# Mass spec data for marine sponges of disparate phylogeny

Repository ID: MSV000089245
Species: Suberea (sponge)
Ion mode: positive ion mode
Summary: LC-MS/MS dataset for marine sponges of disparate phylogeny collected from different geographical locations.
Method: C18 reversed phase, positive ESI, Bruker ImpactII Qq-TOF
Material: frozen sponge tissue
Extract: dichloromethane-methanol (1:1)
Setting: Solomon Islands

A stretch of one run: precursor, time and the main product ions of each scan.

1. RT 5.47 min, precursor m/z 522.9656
#Ion m/z	Rel. Int.
70.0662	13
80.0501	2
86.0363	4
96.0458	3
97.0778	3
98.0365	2
98.0611	5
110.0723	8
113.0723	36
122.0724	19
124.0884	5
126.0670	2
137.0833	2
138.0676	28
139.0700	2
139.0993	9
140.0835	10
155.0946	17
157.1106	2
167.0942	11
181.0739	9
183.0897	100
184.0913	7
208.0857	2
294.8820	3
296.8801	2
503.9743	4
505.9741	2
519.9836	3
520.9698	28
522.9694	51

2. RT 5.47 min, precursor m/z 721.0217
#Ion m/z	Rel. Int.
110.0721	3
124.0884	2
158.0828	5
162.0682	2
167.0948	12
294.8807	2
303.1121	2
305.1275	2
310.1302	3
311.1150	10
312.1183	2
320.1272	3
323.1385	3
324.1217	9
325.1269	2
337.1547	3
338.1383	4
348.1336	6
354.1805	3
355.1651	10
363.1336	29
364.1362	6
380.1598	12
381.1449	100
382.1474	17
383.1273	2
383.1475	3
408.1561	2
424.1513	5
702.0311	2
718.0431	13
719.0368	19
721.0298	41

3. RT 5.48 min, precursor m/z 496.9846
#Ion m/z	Rel. Int.
96.0568	10
97.0775	6
98.0611	41
102.0558	6
110.0730	25
115.0875	12
124.0880	24
157.1101	99
158.1126	5
167.0941	63
168.0974	5
227.9443	5
229.9414	5
278.8681	6
280.8660	12
282.8633	5
436.9577	8
489.4625	6
493.9730	11
494.9922	56
496.9908	100

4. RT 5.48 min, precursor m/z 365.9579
#Ion m/z	Rel. Int.
96.0568	18
110.0723	23
124.0882	45
140.0393	55
167.0942	100
197.9692	16
199.9670	12
276.8882	11
278.8867	27
280.8830	13
352.9728	12

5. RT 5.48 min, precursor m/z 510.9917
#Ion m/z	Rel. Int.
80.0504	2
82.0661	3
96.0567	28
97.0640	14
98.0676	1
110.0724	29
111.0760	3
122.0724	9
123.0783	2
124.0881	94
125.0910	11
141.1149	16
142.1176	2
167.0943	46
168.0972	7
172.9436	1
194.1057	6
210.1006	5
280.8849	2
296.8797	16
297.8830	2
489.9783	3
507.9896	100
508.1564	1
508.2844	1
508.9914	50

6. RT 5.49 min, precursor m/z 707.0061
#Ion m/z	Rel. Int.
124.0889	5
167.0944	23
297.0988	10
306.1124	4
310.1076	9
324.1218	6
341.1502	9
349.1172	26
350.1222	4
363.1346	5
364.1297	21
365.1314	6
367.1285	100
368.1316	19
394.1400	4
410.1356	5
704.0242	20
705.0143	28
707.0118	43

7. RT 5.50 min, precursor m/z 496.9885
#Ion m/z	Rel. Int.
72.0815	3
96.0566	4
97.0772	6
98.0612	40
102.0565	15
110.0723	7
115.0879	15
117.0795	5
124.0881	10
140.0835	3
157.1099	97
158.1131	5
167.0946	23
227.9444	4
229.9418	5
241.9419	2
259.9699	3
261.9681	2
278.8685	5
280.8663	12
282.8646	5
282.9515	3
284.9492	3
295.9944	2
297.0022	3
299.0005	3
308.8623	3
377.9199	3
462.9935	3
464.9902	6
466.9872	4
488.4615	3
489.4623	3
493.9752	3
494.9973	44
496.9937	100

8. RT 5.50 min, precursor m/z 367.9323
#Ion m/z	Rel. Int.
96.0569	3
110.0721	5
124.0882	9
160.0749	6
167.0947	13
278.8876	3
294.8817	4
365.9368	37
367.9353	100

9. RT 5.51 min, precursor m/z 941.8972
#Ion m/z	Rel. Int.
96.0570	2
97.0646	2
110.0725	6
122.0725	7
124.0881	18
125.0914	1
141.1150	19
142.1176	1
167.0943	26
168.0971	2
194.1054	5
210.1004	1
292.8839	1
294.8818	3
296.8809	1
487.9792	1
503.9922	47
504.9953	9
505.9902	100
506.9937	18
507.9886	40
508.9913	6

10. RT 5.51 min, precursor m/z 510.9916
#Ion m/z	Rel. Int.
80.0504	2
82.0661	3
96.0566	27
97.0639	14
98.0678	1
110.0723	27
111.0759	3
122.0725	8
123.0782	2
124.0880	88
125.0909	11
141.1147	16
142.1175	2
167.0942	44
168.0971	6
194.1055	5
210.1004	5
280.8843	2
296.8794	15
297.8830	2
489.9773	2
507.9891	100
508.1559	1
508.2837	1
508.9911	46

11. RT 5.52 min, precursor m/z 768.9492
#Ion m/z	Rel. Int.
124.0881	12
167.0941	34
219.0888	7
294.8817	14
296.8800	9
305.1283	12
322.1540	11
330.1223	7
348.1344	14
358.0300	8
360.0286	11
369.0265	8
371.0231	13
373.0362	7
385.0533	16
387.0536	9
402.0807	21
404.0792	18
410.0496	8
412.0482	10
428.0603	29
429.0647	7
430.0593	30
443.0609	9
445.0588	10
457.0712	5
473.0657	5
764.9571	10
765.9550	7
766.9575	95
768.9548	100

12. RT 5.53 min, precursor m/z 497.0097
#Ion m/z	Rel. Int.
88.0402	1
96.0568	1
97.0772	2
98.0611	13
102.0560	18
103.0596	1
110.0719	2
115.0878	5
117.0798	6
124.0879	3
130.0876	2
157.1098	32
158.1130	2
167.0943	6
227.9435	2
229.9411	1
259.9708	1
261.9671	1
268.9833	1
270.9817	1
278.8687	2
280.8662	3
281.9911	1
282.8643	1
283.9893	1
284.9478	1
297.0014	1
308.8613	1
316.9024	1
347.9096	1
462.9914	5
464.9884	9
465.9914	1
466.9865	4
495.0151	48
497.0131	100

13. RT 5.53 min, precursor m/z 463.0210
#Ion m/z	Rel. Int.
82.0662	1
96.0566	13
110.0723	8
122.0725	1
124.0880	40
125.0909	2
167.0940	100
168.0969	8
461.0258	34
463.0236	53

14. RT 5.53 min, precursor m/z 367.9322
#Ion m/z	Rel. Int.
110.0717	3
124.0882	4
160.0743	5
167.0943	7
199.9677	3
278.8852	2
280.8678	3
350.9072	2
365.9367	42
367.9346	100

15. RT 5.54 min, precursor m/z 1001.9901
#Ion m/z	Rel. Int.
462.9899	2
464.9879	5
466.9862	2
495.0165	47
496.0203	9
497.0147	100
498.0180	18
499.0130	41
500.0161	6
1001.9984	1

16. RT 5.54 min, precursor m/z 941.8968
#Ion m/z	Rel. Int.
96.0565	1
97.0645	2
110.0723	5
122.0722	6
124.0880	17
125.0909	1
141.1147	17
167.0939	36
168.0972	3
194.1057	4
210.1003	1
292.8832	1
294.8813	3
296.8791	1
487.9798	1
503.9917	45
504.9863	10
505.9897	100
506.9845	20
507.9875	42
508.9820	7

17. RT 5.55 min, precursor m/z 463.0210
#Ion m/z	Rel. Int.
82.0660	2
96.0565	16
110.0722	9
122.0724	2
124.0879	41
125.0909	3
167.0939	100
168.0966	9
461.0252	33
463.0232	50

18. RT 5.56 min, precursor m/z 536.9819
#Ion m/z	Rel. Int.
68.0503	1
80.0501	11
96.0563	1
110.0722	22
111.0751	1
122.0721	100
123.0750	6
124.0517	7
124.0877	2
154.0622	1
165.0784	2
501.9753	4
502.9602	14
503.9722	16
504.9584	28
505.9662	9
506.9564	13
507.9569	3
534.9858	2
536.9840	5

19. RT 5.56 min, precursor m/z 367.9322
#Ion m/z	Rel. Int.
110.0721	6
167.0939	8
219.0102	5
278.8867	4
365.9363	42
367.9341	100

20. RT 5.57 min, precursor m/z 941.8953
#Ion m/z	Rel. Int.
110.0721	3
122.0721	3
124.0878	9
141.1145	8
167.0938	74
168.0966	5
194.1050	2
294.8805	1
503.9908	23
504.9756	53
505.9875	54
506.9736	100
507.9823	30
508.9718	35
509.9748	5

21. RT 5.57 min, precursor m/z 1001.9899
#Ion m/z	Rel. Int.
122.0722	1
462.9901	3
464.9874	5
466.9857	2
495.0156	51
496.0191	10
497.0138	100
498.0171	18
499.0120	38
500.0151	6
568.0259	1

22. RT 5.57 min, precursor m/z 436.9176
#Ion m/z	Rel. Int.
143.0736	4
144.0816	7
159.0683	4
160.0759	3
167.0942	6
170.0616	5
171.0689	10
172.0768	8
212.9801	5
214.9772	4
223.0004	19
224.9982	17
238.9958	11
240.9935	10
249.9879	7
250.9957	9
251.9860	6
252.9937	10
289.8825	8
291.8814	15
293.8813	7
303.9179	5
312.0134	4
314.0102	3
317.9148	8
319.9126	15
321.9099	6
329.9143	5
331.9134	9
333.9102	5
390.9313	43
391.9346	8
392.9290	100
393.9328	13
394.9276	48
395.9313	4

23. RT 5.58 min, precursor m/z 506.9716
#Ion m/z	Rel. Int.
80.0503	2
82.0659	6
83.0488	2
96.0562	46
97.0634	8
107.0612	1
110.0719	31
111.0758	2
122.0721	8
124.0878	62
124.1579	1
125.0722	2
125.0905	10
139.0987	1
141.1143	7
167.0942	100
167.1753	2
167.1909	3
168.0962	23
169.0985	1
194.1048	2
210.0998	2
292.8828	1
294.8807	4
296.8789	2
503.9900	10
504.9748	59
505.1393	1
506.9746	61

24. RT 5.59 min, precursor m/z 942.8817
#Ion m/z	Rel. Int.
110.0721	1
122.0720	1
124.0876	5
141.1144	3
167.0936	64
168.0964	5
503.9904	7
504.9747	47
505.9853	25
506.9729	100
507.1402	1
507.9789	23
508.9709	42
509.9738	6

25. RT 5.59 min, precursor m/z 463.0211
#Ion m/z	Rel. Int.
82.0660	2
96.0565	14
110.0719	9
122.0728	2
124.0876	39
125.0904	3
167.0937	100
168.0966	8
460.8994	1
461.0251	31
463.0228	49

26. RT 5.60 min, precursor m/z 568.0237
#Ion m/z	Rel. Int.
80.0499	9
110.0721	21
112.0515	4
112.0762	4
113.0588	2
122.0721	100
123.0749	6
126.0668	8
137.0827	3
138.0670	3
139.0739	2
139.0983	7
140.0832	2
152.0827	4
153.0896	2
154.0982	4
155.0832	3
167.0940	2
171.1250	2
197.1044	9
240.1105	3
294.8806	3
501.9747	18
502.9788	3
503.9732	34
504.9762	7
505.9709	16
506.9724	3
534.0013	18
535.0046	3
535.9993	33
537.0022	7
537.9972	15
539.0015	3
566.0276	5
568.0259	10

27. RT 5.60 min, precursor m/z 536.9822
#Ion m/z	Rel. Int.
80.0502	11
96.0562	2
110.0719	20
122.0721	100
123.0744	7
124.0515	12
124.0877	23
125.0911	1
152.0829	2
154.0617	3
165.0779	2
167.0936	4
501.9756	4
502.9602	13
503.9725	18
504.9577	22
505.9700	11
506.9564	9
507.9553	2
507.9857	2
534.9840	3
536.9843	4

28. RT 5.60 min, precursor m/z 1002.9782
#Ion m/z	Rel. Int.
122.0720	2
462.9889	2
464.9869	5
466.9859	2
495.0153	44
496.0187	10
497.0134	100
497.1800	1
498.0165	19
499.0116	43
500.0148	7
566.0281	1
568.0256	2
1002.9807	1

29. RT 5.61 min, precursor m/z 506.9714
#Ion m/z	Rel. Int.
80.0503	1
82.0659	5
83.0486	1
96.0562	42
97.0630	5
97.0760	3
107.0611	1
110.0718	26
111.0756	2
122.0720	6
124.0877	62
125.0720	2
125.0904	8
139.0987	1
141.1142	4
149.0827	1
167.0940	100
167.1750	2
167.1909	3
168.0961	23
169.0984	1
194.1046	1
210.0998	1
294.8806	2
296.8783	1
503.9895	6
504.9742	60
505.1391	1
506.9738	62

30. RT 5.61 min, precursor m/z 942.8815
#Ion m/z	Rel. Int.
124.0875	4
141.1141	2
167.0934	62
168.0961	5
503.9895	4
504.9738	48
505.9825	17
506.9721	100
507.1392	1
507.9766	20
508.9700	42
509.9730	6
